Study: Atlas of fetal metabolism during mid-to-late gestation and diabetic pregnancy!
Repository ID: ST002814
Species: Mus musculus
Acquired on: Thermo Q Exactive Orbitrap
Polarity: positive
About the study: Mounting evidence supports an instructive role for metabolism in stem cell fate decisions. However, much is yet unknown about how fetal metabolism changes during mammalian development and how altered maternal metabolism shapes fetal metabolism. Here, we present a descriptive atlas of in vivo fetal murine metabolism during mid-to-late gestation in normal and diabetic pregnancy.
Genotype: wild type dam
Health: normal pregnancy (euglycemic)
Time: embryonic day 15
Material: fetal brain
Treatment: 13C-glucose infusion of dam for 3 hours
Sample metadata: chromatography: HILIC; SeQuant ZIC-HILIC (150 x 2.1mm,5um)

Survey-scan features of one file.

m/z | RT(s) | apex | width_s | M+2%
133.1074 | 667 | 1.1e4 | 21 | -
253.0967 | 667 | 1.1e4 | 21 | -
157.0857 | 667 | 6.7e3 | 28 | -
340.0622 | 670 | 2.0e4 | 35 | -
328.0570 | 670 | 1.4e4 | 14 | -
118.0524 | 670 | 8.3e3 | 76 | -
156.0553 | 670 | 7.1e3 | 66 | -
217.0531 | 670 | 6.2e3 | 17 | -
342.1692 | 670 | 5.4e3 | 49 | -
306.0747 | 674 | 5.4e4 | 21 | -
372.0343 | 674 | 4.8e4 | 24 | -
133.1147 | 674 | 4.4e4 | 17 | -
424.1010 | 674 | 3.9e4 | 21 | -
243.1573 | 674 | 2.2e4 | 35 | -
158.9219 | 674 | 1.7e4 | 66 | -
446.0830 | 674 | 1.2e4 | 14 | -
262.9065 | 674 | 1.1e4 | 72 | -
394.0164 | 674 | 1.0e4 | 14 | -
118.0724 | 674 | 8.1e3 | 89 | -
250.0375 | 677 | 8.5e4 | 28 | 27
272.0193 | 677 | 1.5e4 | 24 | -
239.9318 | 677 | 1.2e4 | 66 | -
190.1315 | 677 | 8.9e3 | 18 | -
186.1123 | 677 | 6.8e3 | 89 | -
220.9248 | 681 | 2.8e4 | 69 | -
161.1501 | 681 | 2.7e4 | 28 | -
161.1041 | 681 | 2.4e4 | 28 | -
161.1352 | 681 | 2.2e4 | 28 | -
161.1205 | 681 | 1.5e4 | 14 | -
161.1338 | 681 | 1.4e4 | 25 | -
340.0185 | 681 | 1.3e4 | 18 | -
232.1649 | 681 | 7.9e3 | 17 | -
185.9902 | 681 | 7.5e3 | 62 | -
244.0330 | 681 | 7.0e3 | 59 | -
205.0040 | 681 | 5.8e3 | 49 | -
372.2153 | 684 | 6.1e4 | 25 | -
183.1101 | 684 | 5.0e4 | 25 | -
144.1017 | 684 | 2.6e4 | 38 | -
188.1391 | 684 | 2.1e4 | 25 | -
144.9273 | 684 | 1.9e4 | 66 | -
205.0923 | 684 | 1.9e4 | 21 | -
281.0866 | 684 | 1.1e4 | 17 | -
354.0350 | 684 | 9.8e3 | 69 | -
300.8909 | 684 | 7.7e3 | 59 | -
221.0169 | 684 | 7.6e3 | 69 | -
205.1181 | 684 | 7.2e3 | 35 | -
116.1072 | 684 | 6.4e3 | 25 | -
133.0608 | 684 | 6.2e3 | 35 | -
183.9745 | 684 | 5.1e3 | 39 | -
202.1437 | 684 | 4.9e3 | 28 | -
161.1818 | 688 | 3.5e4 | 28 | -
161.1215 | 688 | 2.5e4 | 21 | -
162.1253 | 688 | 2.5e4 | 21 | -
341.0024 | 688 | 2.2e4 | 59 | -
358.0290 | 688 | 2.1e4 | 21 | -
242.9989 | 688 | 1.5e4 | 59 | -
362.9841 | 688 | 1.4e4 | 25 | -
157.0282 | 688 | 1.0e4 | 114 | -
406.1447 | 688 | 9.0e3 | 14 | -
180.9037 | 688 | 8.0e3 | 66 | -
161.1372 | 688 | 8.0e3 | 17 | -
197.0083 | 688 | 7.5e3 | 59 | -
375.9369 | 688 | 7.3e3 | 35 | -
352.0543 | 688 | 6.8e3 | 59 | -
171.1725 | 688 | 5.9e3 | 42 | -
281.1277 | 688 | 5.8e3 | 14 | -
156.1283 | 688 | 5.8e3 | 42 | -
598.0667 | 691 | 6.8e4 | 18 | -
203.0064 | 691 | 3.8e4 | 127 | -
164.9298 | 691 | 3.7e4 | 69 | -
161.1068 | 691 | 2.7e4 | 32 | -
603.0228 | 691 | 2.4e4 | 18 | -
165.0673 | 691 | 1.3e4 | 124 | -
197.0166 | 691 | 1.3e4 | 86 | -
291.0680 | 691 | 1.2e4 | 73 | -
405.0085 | 691 | 1.1e4 | 18 | -
280.9832 | 691 | 7.6e3 | 56 | -
625.0041 | 691 | 7.4e3 | 14 | -
253.1794 | 691 | 5.3e3 | 39 | -
226.1796 | 691 | 4.9e3 | 14 | -
142.9480 | 695 | 9.8e4 | 76 | -
120.9723 | 695 | 1.8e4 | 56 | -
177.1020 | 695 | 1.7e4 | 46 | -
160.0755 | 695 | 1.6e4 | 52 | -
202.9214 | 695 | 1.5e4 | 49 | -
290.0340 | 695 | 7.6e3 | 52 | -
274.1755 | 695 | 7.4e3 | 59 | -
212.0331 | 695 | 7.3e3 | 42 | -
180.0616 | 695 | 6.8e3 | 56 | -
138.0660 | 695 | 4.8e3 | 21 | -
198.9052 | 695 | 4.7e3 | 28 | -
523.9969 | 699 | 6.5e4 | 31 | -
218.9838 | 699 | 3.0e4 | 178 | -
217.9498 | 699 | 2.6e4 | 76 | -
203.1501 | 699 | 1.6e4 | 25 | -
563.9757 | 699 | 1.5e4 | 25 | -
545.9803 | 699 | 1.5e4 | 21 | -
297.9604 | 699 | 8.9e3 | 89 | -
222.9204 | 699 | 8.5e3 | 39 | -
242.9065 | 699 | 7.7e3 | 42 | -
586.9926 | 699 | 6.6e3 | 21 | -
239.9636 | 699 | 6.0e3 | 21 | -
179.0276 | 699 | 5.1e3 | 25 | -
304.9361 | 699 | 4.9e3 | 21 | -
128.9535 | 702 | 4.1e4 | 63 | -
201.9725 | 702 | 1.7e4 | 76 | -
186.9439 | 702 | 1.5e4 | 45 | -
168.9458 | 702 | 1.3e4 | 49 | -
203.0525 | 702 | 9.5e3 | 69 | -
562.9928 | 702 | 8.1e3 | 21 | -
136.9497 | 702 | 7.4e3 | 42 | -
274.9934 | 702 | 6.4e3 | 39 | -
313.9827 | 702 | 5.6e3 | 35 | -
346.9810 | 702 | 5.6e3 | 42 | -
322.9095 | 702 | 5.3e3 | 24 | -
400.8861 | 702 | 4.8e3 | 31 | -
178.9860 | 702 | 4.6e3 | 31 | -
193.0946 | 706 | 4.5e4 | 52 | -
209.0686 | 706 | 3.0e4 | 32 | -
122.0064 | 706 | 2.6e4 | 69 | -
261.1204 | 706 | 2.4e4 | 59 | -
162.9288 | 706 | 1.7e4 | 66 | -
203.9555 | 706 | 1.6e4 | 52 | -
223.9540 | 706 | 1.4e4 | 62 | -
275.0904 | 706 | 1.2e4 | 69 | -
202.0683 | 706 | 9.8e3 | 35 | -
96.9577 | 706 | 9.4e3 | 59 | -
219.9828 | 706 | 8.1e3 | 39 | -
273.9594 | 706 | 7.7e3 | 39 | -
118.1204 | 706 | 7.4e3 | 49 | -
405.1984 | 706 | 7.3e3 | 42 | -
186.9117 | 706 | 6.4e3 | 45 | -
251.9776 | 706 | 5.5e3 | 21 | -
256.0584 | 709 | 1.5e4 | 56 | -
163.0326 | 709 | 1.3e4 | 59 | -
274.0564 | 709 | 9.1e3 | 49 | -
198.0008 | 709 | 8.3e3 | 69 | -
231.9685 | 709 | 7.7e3 | 39 | -
325.1598 | 712 | 8.7e4 | 24 | -
137.0709 | 716 | 2.8e5 | 27 | -
257.1529 | 716 | 1.3e5 | 24 | -
212.0621 | 716 | 1.1e5 | 24 | -
152.0471 | 716 | 9.2e4 | 799 | -
250.0504 | 716 | 8.8e4 | 64 | -
209.0745 | 716 | 5.6e4 | 24 | -
266.0783 | 716 | 3.7e4 | 24 | -
399.1436 | 716 | 3.4e4 | 99 | -
231.0688 | 716 | 2.9e4 | 20 | -
260.1714 | 716 | 2.4e4 | 30 | -
347.1416 | 716 | 2.3e4 | 24 | -
124.0412 | 716 | 9.6e3 | 123 | -
147.1338 | 719 | 1.9e5 | 13 | -
146.1650 | 719 | 1.1e5 | 86 | -
84.0813 | 719 | 9.7e4 | 10 | -
129.1021 | 719 | 7.9e4 | 10 | -
267.1122 | 719 | 6.3e4 | 27 | -
210.1084 | 719 | 5.7e4 | 24 | -
289.0528 | 719 | 4.4e4 | 24 | -
363.0457 | 719 | 2.7e4 | 24 | -
225.0519 | 719 | 2.3e4 | 24 | -
247.1779 | 719 | 2.2e4 | 30 | -
267.0584 | 719 | 2.2e4 | 20 | -
435.1451 | 719 | 1.6e4 | 17 | -
429.1412 | 719 | 1.3e4 | 17 | -
103.0869 | 719 | 8.4e3 | 55 | -
154.0862 | 719 | 8.3e3 | 77 | -
462.1453 | 719 | 6.9e3 | 69 | -
185.0685 | 723 | 1.9e5 | 17 | -
315.1871 | 723 | 1.1e5 | 17 | 15
255.0971 | 723 | 1.1e5 | 30 | -
212.1265 | 723 | 1.1e5 | 26 | -
359.1634 | 723 | 7.4e4 | 20 | -
267.0711 | 723 | 7.1e4 | 20 | -
226.0859 | 723 | 6.4e4 | 24 | -
251.1346 | 723 | 6.3e4 | 24 | 14
461.2922 | 723 | 6.3e4 | 17 | -
147.1019 | 723 | 5.7e4 | 29 | -
413.1635 | 723 | 5.7e4 | 17 | -
337.1690 | 723 | 4.3e4 | 20 | -
207.0504 | 723 | 4.3e4 | 20 | -
340.1891 | 723 | 4.2e4 | 20 | -
229.1542 | 723 | 4.1e4 | 24 | -
123.5944 | 723 | 4.1e4 | 20 | -
581.2509 | 723 | 3.5e4 | 17 | -
435.1582 | 723 | 3.4e4 | 17 | -
413.1765 | 723 | 3.3e4 | 13 | -
204.1341 | 723 | 2.9e4 | 24 | -
353.1463 | 723 | 2.6e4 | 17 | -
112.0758 | 723 | 2.5e4 | 23 | -
207.0918 | 723 | 2.4e4 | 27 | -
402.1639 | 723 | 2.3e4 | 20 | -
380.1814 | 723 | 2.2e4 | 17 | -
345.0483 | 723 | 2.1e4 | 17 | -
246.2225 | 723 | 2.1e4 | 24 | -
285.0688 | 723 | 2.0e4 | 27 | -
212.1113 | 723 | 1.9e4 | 53 | -
157.1220 | 723 | 1.8e4 | 56 | -
216.6316 | 723 | 1.8e4 | 13 | -
225.0898 | 723 | 1.7e4 | 33 | -
246.1940 | 723 | 1.6e4 | 17 | -
597.2283 | 723 | 1.5e4 | 13 | -
358.1246 | 723 | 1.4e4 | 20 | -
447.0322 | 723 | 1.4e4 | 13 | -
274.2734 | 723 | 1.2e4 | 63 | -
603.2317 | 723 | 1.1e4 | 13 | -
203.2227 | 723 | 7.7e3 | 20 | -
191.1024 | 726 | 2.5e5 | 26 | -
84.0813 | 726 | 1.7e5 | 16 | -
337.1815 | 726 | 1.5e5 | 17 | -
129.1022 | 726 | 1.2e5 | 16 | -
212.1787 | 726 | 8.6e4 | 46 | -
331.1645 | 726 | 7.8e4 | 20 | -
477.2697 | 726 | 7.1e4 | 17 | -
317.2177 | 726 | 4.7e4 | 27 | -
483.2732 | 726 | 3.6e4 | 17 | -
212.1357 | 726 | 2.9e4 | 80 | -
212.0506 | 726 | 2.4e4 | 80 | -
621.3176 | 726 | 2.0e4 | 63 | -
169.0705 | 726 | 1.9e4 | 13 | -
74.0237 | 726 | 1.7e4 | 17 | -
288.1311 | 726 | 1.6e4 | 17 | -
311.0347 | 726 | 1.5e4 | 17 | -
475.1687 | 726 | 1.3e4 | 17 | -
457.1402 | 726 | 1.3e4 | 13 | -
160.1078 | 726 | 1.2e4 | 88 | -
131.0833 | 726 | 1.2e4 | 16 | -
369.0556 | 726 | 1.1e4 | 17 | -
500.1405 | 726 | 1.1e4 | 13 | -
141.0909 | 726 | 9.4e3 | 157 | -
99.0556 | 726 | 7.5e3 | 89 | -
147.0950 | 729 | 2.5e5 | 13 | -
147.1037 | 729 | 9.5e4 | 20 | -
212.1053 | 729 | 8.3e4 | 94 | -
147.1242 | 729 | 7.3e4 | 23 | -
130.1022 | 729 | 3.1e4 | 20 | -
130.1253 | 729 | 2.8e4 | 20 | -
621.0673 | 729 | 2.2e4 | 24 | -
358.2714 | 729 | 1.9e4 | 17 | -
423.1822 | 729 | 1.9e4 | 33 | -
169.1179 | 729 | 1.6e4 | 17 | -
173.1091 | 729 | 1.3e4 | 20 | -
238.1795 | 729 | 1.1e4 | 217 | -
101.1076 | 729 | 1.1e4 | 13 | -
201.1594 | 729 | 8.9e3 | 137 | -
153.1274 | 729 | 8.6e3 | 30 | -
394.1886 | 729 | 7.8e3 | 42 | -
490.1643 | 733 | 2.0e5 | 22 | -
147.0910 | 733 | 2.0e5 | 23 | -
512.1462 | 733 | 6.4e4 | 16 | -
174.1235 | 733 | 6.3e4 | 23 | -
212.0722 | 733 | 2.8e4 | 50 | -
636.2548 | 733 | 2.5e4 | 13 | -
385.2436 | 733 | 2.5e4 | 23 | -
652.2332 | 733 | 1.9e4 | 16 | -
710.2201 | 733 | 1.8e4 | 53 | -
454.1955 | 733 | 1.4e4 | 24 | -
128.0706 | 733 | 1.4e4 | 73 | -
244.1901 | 733 | 1.3e4 | 402 | -
224.1279 | 733 | 1.0e4 | 240 | -
122.0601 | 733 | 8.8e3 | 282 | -
213.0940 | 736 | 6.0e4 | 53 | -
506.1280 | 736 | 4.3e4 | 23 | -
277.1986 | 736 | 2.0e4 | 182 | -
935.3544 | 736 | 1.7e4 | 13 | -
117.0660 | 736 | 1.2e4 | 209 | -
173.1284 | 736 | 1.1e4 | 432 | -
262.0500 | 736 | 1.0e4 | 33 | -
349.1166 | 736 | 8.4e3 | 33 | -
789.2503 | 739 | 2.1e5 | 16 | 12
321.9246 | 739 | 6.9e4 | 26 | -
322.2330 | 739 | 6.5e4 | 19 | -
212.0811 | 739 | 4.0e4 | 53 | -
811.2258 | 739 | 3.9e4 | 16 | -
679.2690 | 739 | 3.7e4 | 16 | -
147.1286 | 739 | 3.6e4 | 29 | -
709.9339 | 739 | 3.5e4 | 26 | -
546.1584 | 739 | 3.2e4 | 13 | -
212.1145 | 739 | 2.8e4 | 26 | -
212.1176 | 739 | 2.6e4 | 77 | -
322.1164 | 739 | 2.2e4 | 13 | -
827.1970 | 739 | 1.6e4 | 16 | -
382.1997 | 739 | 1.6e4 | 36 | -
439.2100 | 739 | 1.3e4 | 16 | -
491.1526 | 739 | 1.2e4 | 13 | -
174.1275 | 739 | 1.1e4 | 202 | -
415.2104 | 739 | 1.1e4 | 87 | -
104.0990 | 739 | 1.0e4 | 256 | -
339.1026 | 742 | 2.5e5 | 19 | -
492.1815 | 742 | 1.6e5 | 13 | -
367.1339 | 742 | 1.4e5 | 19 | -
276.0708 | 742 | 1.4e5 | 19 | -
256.1650 | 742 | 1.1e5 | 362 | -
681.0999 | 742 | 1.0e5 | 13 | -
194.0445 | 742 | 1.0e5 | 19 | -
353.1183 | 742 | 9.8e4 | 16 | -
286.0551 | 742 | 9.4e4 | 19 | -
986.1954 | 742 | 8.8e4 | 13 | -
212.0549 | 742 | 7.5e4 | 26 | -
258.0603 | 742 | 6.6e4 | 19 | -
533.1635 | 742 | 5.1e4 | 19 | -
981.2407 | 742 | 5.0e4 | 13 | -
643.1444 | 742 | 4.8e4 | 13 | -
571.1194 | 742 | 4.3e4 | 13 | -
397.1080 | 742 | 3.9e4 | 16 | -
492.1391 | 742 | 3.7e4 | 19 | -
130.0496 | 742 | 3.6e4 | 26 | -
80.5183 | 742 | 2.4e4 | 19 | -
212.0751 | 742 | 2.4e4 | 63 | -
876.2139 | 742 | 2.3e4 | 16 | -
73.3519 | 742 | 2.3e4 | 13 | -
240.0498 | 742 | 2.1e4 | 16 | -
703.0776 | 742 | 2.1e4 | 19 | -
87.0072 | 742 | 1.7e4 | 19 | -
342.2018 | 742 | 1.6e4 | 19 | -
667.1044 | 742 | 1.6e4 | 16 | -
629.1589 | 742 | 1.6e4 | 16 | -
400.0529 | 742 | 1.4e4 | 13 | -
104.0727 | 742 | 1.3e4 | 19 | -
215.1023 | 742 | 1.0e4 | 33 | -
225.1228 | 742 | 9.8e3 | 47 | -
309.1648 | 742 | 9.4e3 | 23 | -
330.2015 | 742 | 9.1e3 | 40 | -
111.0068 | 742 | 9.0e3 | 19 | -
183.1014 | 742 | 8.1e3 | 16 | -
212.1754 | 746 | 9.2e4 | 54 | -
385.0719 | 746 | 7.1e4 | 26 | -
687.1097 | 746 | 6.9e4 | 22 | -
401.0494 | 746 | 6.8e4 | 26 | -
212.1083 | 746 | 3.0e4 | 73 | -
348.0713 | 746 | 1.4e4 | 19 | -
442.0221 | 746 | 1.4e4 | 19 | -
166.0495 | 746 | 1.1e4 | 36 | -
243.1369 | 746 | 1.0e4 | 54 | -
235.1170 | 746 | 9.9e3 | 255 | -
218.1383 | 746 | 9.4e3 | 166 | -
212.0143 | 749 | 1.1e5 | 13 | -
175.1769 | 749 | 8.8e4 | 13 | -
496.1876 | 749 | 7.4e4 | 19 | -
175.1026 | 749 | 6.7e4 | 30 | -
136.0214 | 749 | 5.1e4 | 298 | -
621.4433 | 749 | 2.7e4 | 60 | -
212.1383 | 749 | 2.3e4 | 36 | -
382.0138 | 749 | 2.2e4 | 23 | -
459.0483 | 749 | 1.6e4 | 23 | -
464.0035 | 749 | 1.6e4 | 23 | -
180.1016 | 749 | 9.7e3 | 63 | -
198.1122 | 749 | 8.4e3 | 64 | -
366.0398 | 752 | 1.2e5 | 29 | -
407.0541 | 752 | 2.5e4 | 26 | -
423.0313 | 752 | 2.4e4 | 26 | -
464.0172 | 752 | 1.3e4 | 33 | -
156.1017 | 752 | 1.3e4 | 136 | -
207.1240 | 752 | 1.2e4 | 50 | -
256.1750 | 752 | 9.9e3 | 53 | -
180.0863 | 752 | 8.9e3 | 209 | -
187.0958 | 752 | 8.2e3 | 33 | -
518.1703 | 755 | 7.2e4 | 20 | -
178.1287 | 755 | 7.1e4 | 33 | -
212.1032 | 755 | 5.2e4 | 97 | -
130.0974 | 755 | 4.9e4 | 23 | -
388.0218 | 755 | 2.6e4 | 23 | -
157.1082 | 755 | 2.0e4 | 23 | -
540.1519 | 755 | 2.0e4 | 17 | -
343.2056 | 755 | 1.5e4 | 13 | -
332.1847 | 755 | 1.4e4 | 238 | -
520.1457 | 755 | 1.0e4 | 13 | -
150.0265 | 755 | 7.2e3 | 65 | -
158.0922 | 759 | 2.4e5 | 30 | -
175.1498 | 759 | 1.2e5 | 20 | -
175.1086 | 759 | 1.1e5 | 33 | -
219.1083 | 759 | 9.0e4 | 27 | -
70.0651 | 759 | 7.4e4 | 17 | -
175.1311 | 759 | 5.4e4 | 30 | -
179.1317 | 759 | 2.7e4 | 20 | -
253.0957 | 759 | 2.4e4 | 30 | -
408.1875 | 759 | 1.9e4 | 20 | -
87.0789 | 759 | 1.5e4 | 20 | -
235.0977 | 759 | 1.4e4 | 23 | -
186.1121 | 759 | 1.0e4 | 85 | -
368.1954 | 759 | 9.2e3 | 13 | -
204.0862 | 759 | 8.4e3 | 54 | -
170.1289 | 759 | 7.9e3 | 23 | -
175.1787 | 762 | 2.6e5 | 20 | -
175.1450 | 762 | 2.3e5 | 17 | -
175.1125 | 762 | 2.3e5 | 36 | -
175.0947 | 762 | 2.0e5 | 33 | -
219.0825 | 762 | 1.3e5 | 26 | -
349.2297 | 762 | 1.3e5 | 17 | -
175.0859 | 762 | 9.1e4 | 27 | -
238.1143 | 762 | 6.7e4 | 30 | 14
371.2117 | 762 | 6.2e4 | 20 | -
254.0918 | 762 | 5.5e4 | 30 | -
213.0744 | 762 | 3.8e4 | 27 | -
179.0902 | 762 | 2.2e4 | 30 | -
235.0562 | 762 | 1.9e4 | 26 | -
259.0750 | 762 | 1.6e4 | 23 | -
391.0518 | 762 | 1.6e4 | 30 | -
295.1183 | 762 | 1.3e4 | 26 | -
73.0632 | 762 | 1.3e4 | 23 | -
198.0971 | 762 | 1.3e4 | 47 | -
